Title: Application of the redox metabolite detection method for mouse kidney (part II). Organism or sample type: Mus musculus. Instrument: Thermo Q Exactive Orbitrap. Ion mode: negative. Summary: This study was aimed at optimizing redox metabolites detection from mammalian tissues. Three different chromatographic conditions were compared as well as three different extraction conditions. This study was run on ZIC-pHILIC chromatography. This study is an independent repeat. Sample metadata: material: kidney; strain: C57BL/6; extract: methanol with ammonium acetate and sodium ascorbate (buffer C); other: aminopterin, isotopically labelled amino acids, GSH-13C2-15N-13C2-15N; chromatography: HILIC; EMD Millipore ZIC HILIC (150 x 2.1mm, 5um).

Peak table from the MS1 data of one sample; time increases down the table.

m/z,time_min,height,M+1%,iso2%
317.032,9.34,9.3e4,-,-
368.038,9.34,8.8e4,-,-
469.019,9.34,7.5e4,-,-
370.060,9.34,7.4e4,-,-
596.086,9.34,7.1e4,-,-
369.045,9.34,6.4e4,-,-
275.125,9.36,1.1e5,-,-
349.042,9.37,5.6e5,-,-
76.970,9.37,5.6e5,-,-
135.971,9.37,4.2e5,-,-
261.073,9.37,3.6e5,3,-
197.987,9.37,2.2e5,-,-
235.170,9.37,1.9e5,-,-
312.937,9.37,1.8e5,-,-
394.063,9.37,1.8e5,-,-
250.059,9.37,1.5e5,-,-
299.100,9.37,1.3e5,-,-
336.069,9.37,1.1e5,-,-
476.065,9.37,1.1e5,-,-
286.978,9.37,9.9e4,-,-
224.083,9.37,9.9e4,-,-
73.681,9.37,9.8e4,-,-
291.083,9.37,8.6e4,-,-
254.698,9.37,7.9e4,-,-
121.041,9.39,2.1e5,-,-
476.093,9.39,1.1e5,6,-
259.007,9.39,9.5e4,-,-
340.060,9.39,8.4e4,-,-
418.093,9.39,8.4e4,-,-
562.037,9.39,8.3e4,-,-
238.020,9.39,8.0e4,-,-
223.028,9.39,7.1e4,-,-
276.016,9.39,7.1e4,-,-
367.076,9.39,6.4e4,-,-
335.065,9.41,6.3e5,-,-
387.067,9.41,9.1e4,-,-
251.052,9.41,4.8e5,15,-
278.999,9.41,3.7e5,-,-
296.942,9.41,2.1e5,-,-
340.127,9.41,2.0e5,-,-
